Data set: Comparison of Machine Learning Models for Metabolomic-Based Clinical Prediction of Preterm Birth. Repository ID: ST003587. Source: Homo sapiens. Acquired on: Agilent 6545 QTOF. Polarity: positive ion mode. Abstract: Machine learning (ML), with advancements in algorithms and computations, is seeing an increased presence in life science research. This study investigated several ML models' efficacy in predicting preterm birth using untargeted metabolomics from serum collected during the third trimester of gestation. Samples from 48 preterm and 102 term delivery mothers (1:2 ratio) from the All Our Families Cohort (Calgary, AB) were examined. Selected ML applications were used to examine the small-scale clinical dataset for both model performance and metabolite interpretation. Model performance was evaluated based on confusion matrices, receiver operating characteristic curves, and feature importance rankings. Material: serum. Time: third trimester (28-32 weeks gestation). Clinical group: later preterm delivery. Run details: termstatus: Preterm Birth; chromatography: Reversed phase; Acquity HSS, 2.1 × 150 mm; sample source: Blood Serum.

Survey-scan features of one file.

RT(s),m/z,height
436,291.155,7.9e2
437,131.001,3.8e3
437,170.083,1.5e3
437,327.140,1.0e3
437,249.145,1.4e3
437,255.116,7.9e2
437,157.083,7.3e2
437,208.169,6.2e2
437,587.349,7.0e2
438,191.104,9.1e2
438,223.130,6.2e2
438,499.249,4.0e3
438,205.081,1.3e3
438,440.247,8.8e2
438,418.234,8.1e2
438,386.252,7.4e2
438,265.176,2.4e3
439,295.069,1.7e3
439,325.161,6.2e2
439,462.260,7.3e2
439,433.275,3.9e3
439,247.129,2.3e3
439,410.288,6.8e2
440,158.962,2.6e3
440,484.273,6.2e2
440,219.098,6.9e2
441,477.300,2.4e3
441,329.194,9.9e2
442,163.075,2.8e3
442,193.119,1.8e3
442,159.554,1.1e3
442,499.236,7.5e2
442,239.127,3.1e3
442,521.316,1.4e3
442,105.033,8.8e2
442,323.079,8.6e2
442,337.197,6.5e2
442,90.507,2.3e3
442,355.210,1.8e3
442,391.208,1.3e3
442,206.088,1.1e3
442,216.097,9.5e2
442,243.054,9.2e2
443,390.249,1.9e3
443,84.960,1.4e3
443,199.180,1.4e3
443,355.143,9.1e2
443,210.080,8.9e2
443,142.976,7.1e2
443,275.123,6.4e2
443,125.985,2.4e3
443,311.181,2.1e3
443,271.049,1.0e3
443,169.054,9.8e2
443,91.504,9.3e2
443,221.162,9.1e2
443,296.255,8.1e2
443,87.044,6.1e2
444,205.143,7.4e2
444,158.153,7.0e2
444,387.204,6.9e2
444,353.191,6.6e2
444,332.182,3.8e3
444,233.113,1.1e3
444,175.080,9.9e2
444,342.262,6.3e2
444,402.168,5.9e2
445,150.072,2.9e3
445,263.122,2.5e3
445,367.171,2.3e3
445,563.244,2.1e3
445,237.109,7.9e2
445,315.163,9.1e2
445,230.247,6.9e2
445,307.101,6.2e2
446,240.129,2.9e3
446,223.049,9.7e2
446,399.184,8.1e2
446,397.182,8.1e2
446,349.204,4.4e3
446,481.273,4.1e3
446,230.143,3.0e3
446,248.117,2.2e3
446,356.194,1.6e3
446,357.192,1.3e3
446,369.188,1.1e3
446,243.941,1.1e3
446,359.183,6.0e2
446,247.119,4.8e3
446,188.000,2.6e3
446,388.087,2.2e3
446,349.155,1.8e3
446,183.069,1.5e3
446,319.082,1.4e3
446,325.092,1.3e3
446,456.283,1.3e3
446,488.225,1.1e3
446,482.739,1.0e3
446,511.232,9.5e2
446,259.136,8.7e2
